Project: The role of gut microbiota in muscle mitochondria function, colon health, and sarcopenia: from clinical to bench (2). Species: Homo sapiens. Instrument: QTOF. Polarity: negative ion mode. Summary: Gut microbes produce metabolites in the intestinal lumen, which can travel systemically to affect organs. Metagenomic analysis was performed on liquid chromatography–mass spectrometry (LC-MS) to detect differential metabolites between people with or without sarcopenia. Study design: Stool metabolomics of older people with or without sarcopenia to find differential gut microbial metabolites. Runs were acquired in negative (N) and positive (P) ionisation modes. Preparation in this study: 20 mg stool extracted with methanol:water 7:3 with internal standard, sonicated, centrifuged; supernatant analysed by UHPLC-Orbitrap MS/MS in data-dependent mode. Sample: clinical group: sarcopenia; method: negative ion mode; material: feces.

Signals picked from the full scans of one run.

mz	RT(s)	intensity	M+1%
758.186	429	5.4e2	-
384.176	429	5.2e2	-
709.341	429	5.0e2	-
693.259	429	3.1e2	-
678.309	429	3.0e2	-
448.305	429	7.3e2	-
393.227	429	4.7e2	-
531.297	429	4.3e2	-
410.230	429	3.7e2	-
463.268	429	3.0e2	-
356.170	430	8.7e2	-
513.338	430	3.6e2	-
556.326	431	4.9e2	-
347.187	431	3.4e2	-
513.287	431	9.1e2	-
469.223	431	2.6e2	-
770.861	432	2.5e2	-
267.123	432	1.0e3	-
955.968	432	4.8e2	-
427.260	433	1.0e3	-
496.334	433	2.9e2	-
425.245	433	1.0e3	-
257.176	433	7.7e2	-
552.108	433	6.1e2	-
485.256	433	5.1e2	-
474.245	433	4.9e2	-
471.270	434	6.8e2	-
550.109	434	6.8e2	-
193.816	434	4.3e2	-
173.013	434	4.3e2	-
541.370	434	2.5e2	-
539.357	434	7.7e2	36
101.002	434	2.8e2	-
407.278	435	6.1e2	-
634.888	435	3.1e2	-
523.308	435	5.5e2	-
447.274	435	3.3e2	-
419.290	436	6.4e2	-
479.309	436	5.1e2	-
211.000	436	3.3e2	-
223.840	436	3.0e2	-
401.279	437	5.7e2	-
463.304	437	3.2e2	-
535.272	438	7.5e2	-
311.222	438	5.8e2	-
305.175	438	5.7e2	-
145.864	438	3.8e2	-
381.170	439	3.1e2	-
119.947	439	3.4e2	-
447.274	439	2.9e2	-
216.168	440	6.5e2	-
224.826	440	3.4e2	-
269.249	440	3.2e2	-
363.217	440	2.8e2	-
172.883	440	3.8e2	-
321.206	441	1.1e3	-
484.300	441	4.7e2	-
270.974	441	3.3e2	-
194.955	441	2.7e2	-
313.237	442	7.5e2	-
201.025	442	6.4e2	-
441.284	443	5.5e2	-
199.902	443	3.8e2	-
101.002	443	3.3e2	-
198.907	443	4.9e2	-
555.191	444	3.2e2	-
479.310	444	8.1e2	-
419.290	444	7.7e2	-
401.280	444	6.4e2	-
539.217	444	5.7e2	-
537.225	444	5.5e2	-
447.310	445	4.9e2	-
315.253	445	2.9e2	-
465.320	445	5.1e2	-
768.861	445	2.6e2	-
535.324	445	2.5e2	-
269.248	446	3.1e2	-
360.191	446	4.2e2	-
485.311	447	3.8e2	-
512.327	447	3.6e2	-
513.339	447	3.2e2	-
551.301	447	2.8e2	-
476.261	447	9.4e2	-
487.271	447	4.9e2	-
195.770	447	2.9e2	-
512.271	447	2.8e2	-
554.122	448	8.1e2	-
511.234	448	4.1e2	-
467.299	448	3.6e2	-
549.275	448	2.8e2	-
469.314	449	5.3e2	-
493.351	449	5.0e2	-
101.002	449	4.1e2	-
477.320	449	2.9e2	-
650.865	449	2.6e2	-
169.159	450	6.4e2	-
399.184	450	4.0e2	-
425.247	451	5.2e2	-
623.342	451	4.1e2	-
251.202	451	4.3e2	-
